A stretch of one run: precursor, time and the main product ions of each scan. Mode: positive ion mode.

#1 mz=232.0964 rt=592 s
215.0698|100.0;
232.0964|80.3;
216.0734|7.3;
154.0497|6.1;
174.0673|3.8;
218.0205|3.6;
189.0910|3.3;
91.0541|1.9;
157.0649|1.8;
129.0698|1.8;
203.0699|1.4;
216.0425|1.1

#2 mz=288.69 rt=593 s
125.0230|100.0;
274.0484|63.2;
247.0964|52.6;
167.1061|20.9;
119.0854|20.6;
170.1529|16.1;
109.9088|12.8;
68.9406|12.4;
62.9305|12.0

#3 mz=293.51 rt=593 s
251.0806|100.0;
235.0493|52.9;
233.0700|31.8;
275.0809|17.7;
250.0787|16.8;
234.0473|12.1;
252.0833|11.9;
157.0492|11.8;
249.0753|11.0;
231.0645|8.6;
209.0699|8.3;
233.0440|7.2;
232.0684|6.8;
236.0521|5.1;
208.0679|3.9;
234.0726|3.4;
207.0653|3.1;
115.0388|2.8;
276.0827|2.6;
129.0175|2.2

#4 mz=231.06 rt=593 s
215.0697|100.0;
154.0496|5.8;
203.0698|5.0;
216.0413|3.2;
189.0905|3.1;
174.0671|2.7;
157.0644|1.6;
175.0751|1.4;
91.0541|1.3;
129.0695|1.3

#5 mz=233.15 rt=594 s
215.0697|100.0;
216.0732|28.2;
218.0208|6.8;
154.0496|6.2;
189.0904|4.3;
174.0671|2.8;
129.0696|2.6;
157.0644|2.1;
91.0542|1.9;
217.0759|1.7;
217.1062|1.2;
233.1482|1.2;
144.0568|1.2

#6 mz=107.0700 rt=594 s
91.0537|100.0;
79.0541|44.2;
105.0695|23.9

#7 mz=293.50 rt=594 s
251.0807|100.0;
235.0493|54.7;
233.0705|30.7;
250.0788|21.1;
275.0806|17.9;
234.0473|15.9;
157.0494|11.4;
249.0753|10.8;
252.0838|10.6;
209.0709|8.6;
233.0441|7.8;
231.0646|7.7;
232.0684|6.3;
236.0519|5.8;
234.0721|3.5;
276.0826|3.0;
115.0384|2.7;
207.0648|2.5;
208.0683|2.5;
129.0179|1.3;
247.1681|1.1

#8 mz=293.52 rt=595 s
251.0807|100.0;
235.0494|57.9;
233.0705|29.9;
275.0807|20.4;
250.0786|20.1;
234.0478|15.9;
157.0493|11.8;
252.0837|11.7;
249.0756|11.0;
209.0703|9.1;
231.0651|7.7;
232.0691|6.4;
236.0527|6.1;
233.0440|6.0;
208.0683|3.7;
276.0837|2.6;
207.0650|2.5;
129.0178|2.5;
234.0732|2.4;
115.0387|2.2;
273.0747|1.1

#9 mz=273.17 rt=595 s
231.0647|100.0;
258.0519|12.1;
232.0683|11.0;
125.0958|9.7;
97.1010|4.8;
203.0701|4.5;
171.1010|3.9;
216.0409|2.9;
273.1680|2.9;
107.0853|2.9;
135.0799|2.3;
153.0905|2.1;
259.0557|1.7;
232.0936|1.4;
79.0541|1.4;
199.1319|1.3

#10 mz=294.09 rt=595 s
251.0807|100.0;
235.0495|58.4;
233.0703|35.3;
157.0493|22.9;
250.0786|21.4;
275.0808|20.6;
252.0836|19.3;
234.0473|14.8;
249.0755|11.9;
236.0517|10.7;
294.0940|9.4;
231.0648|8.8;
232.0684|8.8;
209.0701|8.7;
233.0442|8.5;
129.0181|5.2;
115.0388|5.1;
234.0728|5.0;
207.0650|4.2;
208.0686|3.8;
276.0846|3.3;
88.0754|1.7

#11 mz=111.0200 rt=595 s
69.0698|100.0;
87.0040|90.9;
88.0041|83.4;
56.9649|83.3;
78.9984|73.0;
55.0543|67.1;
65.8933|56.9

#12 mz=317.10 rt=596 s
214.0859|100.0;
317.1013|85.9;
273.0753|40.8;
215.0893|22.9;
242.0804|15.0;
258.0519|6.3;
233.0447|4.9;
298.1436|3.8;
299.0908|3.3;
302.0793|2.8;
107.0491|1.8;
243.0853|1.8;
274.0790|1.8

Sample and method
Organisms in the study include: Bacteria, Fungi
Acquired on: Q Exactive Plus
Study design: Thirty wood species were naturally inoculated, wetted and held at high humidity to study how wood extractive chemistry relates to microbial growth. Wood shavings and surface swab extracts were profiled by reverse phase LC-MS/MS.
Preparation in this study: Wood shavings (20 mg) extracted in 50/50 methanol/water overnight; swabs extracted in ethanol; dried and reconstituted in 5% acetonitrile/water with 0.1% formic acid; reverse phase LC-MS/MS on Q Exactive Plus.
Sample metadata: extract: ethanol swab extract; method: reverse phase LC-MS/MS, Q Exactive Plus; material: surface swab extract (ethanol) of wetted wood coupon
Dataset: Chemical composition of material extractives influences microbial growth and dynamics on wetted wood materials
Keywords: metabolomics, built environment, wood
